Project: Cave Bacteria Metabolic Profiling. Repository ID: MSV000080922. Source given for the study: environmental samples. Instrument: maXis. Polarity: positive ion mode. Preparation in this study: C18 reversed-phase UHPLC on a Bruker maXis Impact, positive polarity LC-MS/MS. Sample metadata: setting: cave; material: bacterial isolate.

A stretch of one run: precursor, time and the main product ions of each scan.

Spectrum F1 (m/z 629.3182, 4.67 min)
abundant (20-100%): [360.187, 326.205, 302.131, 301.127, 274.136, 273.135, 230.112, 229.152, 211.144, 184.151, 183.149]
less abundant (5-20%): [420.194, 400.173, 399.187, 398.182, 361.188, 337.228, 327.208, 303.148, 280.145, 275.145, 275.118, 266.130, 263.138, 245.124, 244.128, 244.069, 235.110, 226.117, 213.083, 212.145, 206.056, 188.045, 169.069, 155.081, 116.070]

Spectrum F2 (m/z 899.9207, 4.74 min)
abundant (20-100%): [219.076]
less abundant (5-20%): [649.814, 649.307, 484.218, 415.197, 332.159, 305.172, 304.165, 220.080]
low abundance (0-5%): [191.081]

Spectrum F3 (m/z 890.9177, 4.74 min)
abundant (20-100%): [326.206, 230.113, 229.154, 219.076]
less abundant (5-20%): [804.341, 730.321, 649.305, 620.878, 600.284, 563.282, 494.263, 484.215, 455.483, 441.249, 427.210, 415.190, 341.168, 332.162, 324.205, 316.187, 314.171, 304.163, 279.128, 244.123, 230.156, 225.087, 220.076, 217.131, 213.091, 211.142, 191.083, 183.146, 165.067, 126.056, 116.073, 86.101]

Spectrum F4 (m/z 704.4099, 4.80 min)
abundant (20-100%): [704.411, 589.348, 393.228, 365.232, 252.149]
less abundant (5-20%): [607.358, 590.353, 562.352, 561.348, 490.275, 462.288, 426.202, 395.239, 394.228, 366.235, 360.194, 253.151, 229.156, 192.140, 183.149, 129.107, 116.069]
low abundance (0-5%): [621.790, 591.357, 425.274, 425.221, 337.222, 230.155, 230.109, 211.144, 198.123, 198.101, 197.082, 169.132, 136.078, 130.048]

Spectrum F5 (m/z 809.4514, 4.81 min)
abundant (20-100%): [792.442, 791.449, 548.323, 520.322, 352.199, 324.203, 244.129, 229.154]
less abundant (5-20%): [664.401, 662.395, 549.322, 448.264, 440.251, 432.133, 402.157, 386.102, 383.218, 371.210, 370.216, 335.078, 326.206, 307.079, 293.184, 287.177, 263.138, 245.131, 243.149, 239.176, 230.159, 230.108, 229.128, 211.130, 197.126, 183.150, 147.077, 116.074]

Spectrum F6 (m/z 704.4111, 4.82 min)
abundant (20-100%): [704.408, 589.348, 561.349, 393.226, 365.230, 326.210, 253.152, 252.148, 229.155, 183.150]
less abundant (5-20%): [607.358, 590.349, 562.353, 552.439, 509.274, 490.290, 413.183, 406.251, 394.234, 366.235, 352.150, 351.142, 348.115, 263.140, 245.113, 243.138, 231.111, 230.158, 215.139, 211.141, 197.129, 185.164, 169.139, 167.084, 129.103, 110.067]

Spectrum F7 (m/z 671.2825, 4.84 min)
abundant (20-100%): [425.128, 296.102, 279.094, 278.091, 268.109, 252.076, 229.156]
less abundant (5-20%): [608.322, 600.272, 598.241, 443.141, 426.133, 399.108, 376.193, 369.220, 362.123, 361.132, 360.193, 343.714, 297.104, 280.138, 253.078, 251.101, 250.097, 245.116, 244.130, 230.115, 226.114, 224.081, 215.138, 203.112, 195.057, 183.143, 167.084, 132.100, 116.069]

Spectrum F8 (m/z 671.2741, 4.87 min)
abundant (20-100%): [671.268]
less abundant (5-20%): [653.249, 608.283, 599.254, 598.247, 427.256, 425.128, 375.181, 360.200, 357.208, 353.133, 327.206, 326.157, 304.098, 296.099, 279.092, 278.093, 269.116, 263.142, 252.143, 252.074, 244.126, 235.117, 233.187, 231.094, 229.154, 227.102, 215.148, 211.146, 197.122, 183.148, 170.058, 156.079, 140.079, 120.083, 110.069]

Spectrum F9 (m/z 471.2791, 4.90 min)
abundant (20-100%): [326.208, 312.189, 269.184, 223.180, 199.106]
less abundant (5-20%): [461.232, 431.186, 366.168, 358.195, 327.211, 313.187, 298.190, 297.177, 281.150, 280.139, 271.189, 270.189, 229.149, 217.078, 214.126, 213.119, 212.080, 197.170, 195.114, 181.102, 175.114, 167.121, 156.098, 155.118, 130.061, 129.100, 120.080, 112.112, 110.097, 110.070, 84.043]

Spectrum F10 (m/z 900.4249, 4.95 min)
abundant (20-100%): [350.169, 237.087]
less abundant (5-20%): [649.817, 649.311, 502.229, 351.173, 266.148, 238.089, 219.077, 197.127, 167.080, 86.097]
low abundance (0-5%): [322.175, 280.162, 169.136]

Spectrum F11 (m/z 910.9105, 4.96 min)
abundant (20-100%): [910.912, 350.173, 237.086, 197.127, 86.096]
less abundant (5-20%): [903.457, 903.415, 876.903, 875.919, 875.393, 852.410, 834.911, 660.313, 649.305, 524.207, 455.192, 415.192, 351.176, 327.201, 326.204, 318.178, 315.143, 304.162, 280.167, 268.168, 267.144, 266.152, 263.145, 255.131, 238.088, 229.156, 220.071, 219.077, 211.141, 169.131, 167.081]

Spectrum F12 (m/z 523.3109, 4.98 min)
abundant (20-100%): [310.180, 309.178, 273.122, 266.128, 261.162, 245.130, 229.153, 217.136, 184.135, 169.133, 155.080]
less abundant (5-20%): [517.242, 425.201, 422.181, 402.185, 399.208, 386.193, 374.188, 333.143, 312.046, 311.177, 310.118, 274.124, 257.133, 232.100, 209.133, 202.051, 183.150, 165.089, 162.093, 158.061, 130.065, 120.085, 116.076, 98.091, 86.098]

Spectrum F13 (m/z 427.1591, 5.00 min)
abundant (20-100%): [266.128, 185.069, 133.065]
less abundant (5-20%): [294.126, 282.086, 268.139, 267.131, 264.081, 264.076, 250.108, 249.121, 249.112, 248.115, 213.068, 195.055, 186.071, 167.060, 105.069]
low abundance (0-5%): [324.139, 265.079, 214.069, 196.057, 102.090]

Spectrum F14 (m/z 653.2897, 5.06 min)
abundant (20-100%): [324.096, 296.102, 217.119]
less abundant (5-20%): [636.172, 527.271, 438.174, 437.177, 326.203, 325.136, 325.100, 324.156, 303.177, 299.145, 297.102, 281.144, 215.145, 138.124]
low abundance (0-5%): [575.278, 492.155, 458.764, 383.182, 342.220, 300.114, 266.125, 263.134, 242.190, 236.105, 213.069, 199.109, 198.128, 197.128, 167.133, 151.092, 116.070, 81.073]

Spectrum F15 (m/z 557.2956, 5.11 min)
abundant (20-100%): [361.192, 360.190, 295.161, 292.107, 280.140, 265.116, 264.111, 263.137, 170.117]
less abundant (5-20%): [485.216, 325.117, 298.169, 293.104, 282.150, 281.151, 267.089, 266.116, 255.073, 247.127, 245.134, 233.138, 229.157, 218.092, 214.070, 212.078, 199.115, 198.117, 195.111, 185.072, 167.116, 167.062, 129.105, 126.057, 125.071, 120.085, 116.069]

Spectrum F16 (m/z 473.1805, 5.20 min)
abundant (20-100%): [331.209, 331.128, 330.122, 203.100, 116.070]
less abundant (5-20%): [469.560, 432.181, 365.223, 334.715, 331.172, 330.069, 319.019, 312.113, 293.212, 292.114, 260.151, 252.069, 244.165, 244.125, 235.120, 229.167, 226.092, 223.077, 216.101, 214.071, 213.067, 201.103, 195.113, 185.071, 183.147, 173.128, 147.108, 140.120, 129.104, 99.043, 86.099]

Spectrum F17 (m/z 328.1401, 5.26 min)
abundant (20-100%): [326.232, 298.127, 281.074, 275.128, 268.120, 259.112, 248.104, 246.122, 245.121, 238.108, 234.113, 229.110, 215.104, 203.102, 110.072]
less abundant (5-20%): [299.137, 259.139, 257.112, 250.107, 248.124, 246.054, 234.147, 231.096, 228.098, 227.105, 224.104, 220.205, 208.097, 202.100, 173.101, 165.117, 165.053, 159.126, 136.077, 105.036, 99.094]

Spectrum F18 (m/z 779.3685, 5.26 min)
abundant (20-100%): [472.237, 309.140, 308.138, 280.143]
less abundant (5-20%): [473.240, 355.158, 281.149, 244.131, 226.120, 141.107]
low abundance (0-5%): [777.286, 455.198, 308.199, 120.083]

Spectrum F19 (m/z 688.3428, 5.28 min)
abundant (20-100%): [461.206, 364.154, 363.143, 336.149, 335.149, 326.208, 268.070, 229.153, 211.143, 183.149, 116.069]
less abundant (5-20%): [628.634, 600.381, 567.242, 515.032, 477.977, 460.196, 440.197, 416.227, 373.224, 363.678, 359.147, 350.178, 337.162, 256.085, 250.061, 230.107, 217.113, 215.914, 212.142, 204.105, 183.200, 167.084, 147.065, 132.103, 96.049]

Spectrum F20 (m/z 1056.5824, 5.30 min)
abundant (20-100%): [1047.552, 972.522, 971.534, 873.466, 872.470, 849.963, 813.466, 773.390, 714.410, 697.378, 626.335, 609.282, 601.326, 591.303, 531.294, 530.298, 526.296, 513.261, 512.282, 495.257, 478.228, 441.249, 416.250, 413.217, 368.201, 342.169, 327.195, 303.164, 299.172, 243.102, 229.151, 228.135, 214.117, 200.139, 189.121, 186.122]

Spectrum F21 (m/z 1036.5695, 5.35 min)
abundant (20-100%): [983.477, 878.473, 877.965, 870.444, 869.448, 771.393, 728.428, 657.389, 615.308, 586.350, 565.782, 529.280, 528.275, 493.242, 487.282, 429.208, 416.249, 412.260, 411.198, 358.171, 328.164, 303.168, 299.170, 285.154, 271.179, 257.164, 257.122, 246.146, 242.152, 228.134, 214.114, 189.122, 186.086, 171.111, 120.083, 118.085]

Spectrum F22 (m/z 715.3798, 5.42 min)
abundant (20-100%): [698.384, 697.378, 692.323, 659.168, 657.165, 657.021, 646.150, 644.161, 569.312, 568.314, 530.081, 453.132, 428.738, 363.159, 362.220, 360.190, 360.097, 357.193, 338.187, 310.190, 309.104, 308.272, 308.096, 302.820, 291.194, 279.172, 263.141, 229.155, 229.135, 223.165, 216.069, 209.130, 186.126, 183.159, 166.101, 116.073]

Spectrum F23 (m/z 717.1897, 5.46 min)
abundant (20-100%): [717.186, 657.167, 646.156, 644.158]
less abundant (5-20%): [704.153, 702.172, 661.164, 660.170, 659.169, 658.165, 648.157, 647.156, 645.159, 641.156, 639.157]
low abundance (0-5%): [703.200, 703.162, 701.169, 699.173, 697.376, 683.169, 682.155, 673.188, 643.138, 640.156, 628.148, 626.143, 589.156, 586.150, 585.198, 585.146, 360.194, 310.188, 263.133, 187.103, 183.152]

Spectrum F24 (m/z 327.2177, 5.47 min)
abundant (20-100%): [281.144, 280.147, 262.135, 213.063, 195.051, 185.070, 168.069, 167.058]
less abundant (5-20%): [312.065, 310.292, 299.674, 285.070, 264.231, 248.160, 234.126, 229.032, 221.996, 221.180, 217.110, 212.080, 196.055, 188.067, 172.085, 171.005, 170.093, 167.120, 161.048, 149.094, 145.102, 133.060, 131.089, 131.017, 122.020, 111.077, 103.055, 98.975]

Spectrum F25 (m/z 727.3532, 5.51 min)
abundant (20-100%): [402.152, 375.162, 374.159, 326.208, 211.143, 183.148]
less abundant (5-20%): [584.305, 499.206, 403.160, 327.212, 308.087, 307.081, 261.073, 229.154, 212.146, 184.150, 116.070]
low abundance (0-5%): [555.738, 447.223, 404.160, 376.167, 328.216, 327.096, 279.082, 250.835, 230.120, 86.097]

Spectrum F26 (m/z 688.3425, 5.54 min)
abundant (20-100%): [363.144, 336.154, 335.149, 326.207, 268.071, 250.061, 211.143, 183.149]
less abundant (5-20%): [655.213, 573.276, 460.200, 364.144, 361.067, 327.205, 314.171, 279.089, 269.070, 229.152, 212.146, 185.153, 184.151, 136.074, 129.099, 116.071]
low abundance (0-5%): [585.214, 485.523, 461.205, 432.201, 391.035, 294.118, 192.139, 187.141, 156.084, 155.162, 112.114, 86.095]

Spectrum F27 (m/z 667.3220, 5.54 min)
abundant (20-100%): [293.110, 292.106, 264.113]
less abundant (5-20%): [622.026, 265.116, 213.128, 213.066, 167.060, 130.062]
low abundance (0-5%): [294.119, 263.140, 136.074]

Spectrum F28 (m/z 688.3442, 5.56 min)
abundant (20-100%): [363.143, 336.152, 335.149, 326.206, 268.072, 211.144, 183.149]
less abundant (5-20%): [461.198, 460.195, 364.148, 327.207, 269.076, 250.060, 229.153, 212.148, 184.153, 116.070]

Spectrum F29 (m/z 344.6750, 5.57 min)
abundant (20-100%): [336.151, 335.149, 268.071, 250.059, 116.071, 105.032]
less abundant (5-20%): [293.104, 269.076, 267.085, 251.064, 222.067, 182.072, 117.076, 110.069]
low abundance (0-5%): [251.092, 231.122, 194.072, 167.064, 166.099, 129.099, 110.092, 95.069]

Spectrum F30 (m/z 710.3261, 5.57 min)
abundant (20-100%): [710.325]
less abundant (5-20%): [694.390, 633.697, 622.020, 615.276, 614.278, 613.274, 576.232, 567.273, 563.289, 500.189, 470.077, 453.196, 403.152, 385.124, 358.127, 357.130, 348.191, 335.135, 326.205, 320.704, 294.132, 273.185, 269.110, 263.084, 255.004, 230.111, 211.143, 184.144, 183.147, 152.048, 138.054, 129.103, 116.073, 108.884, 84.084]
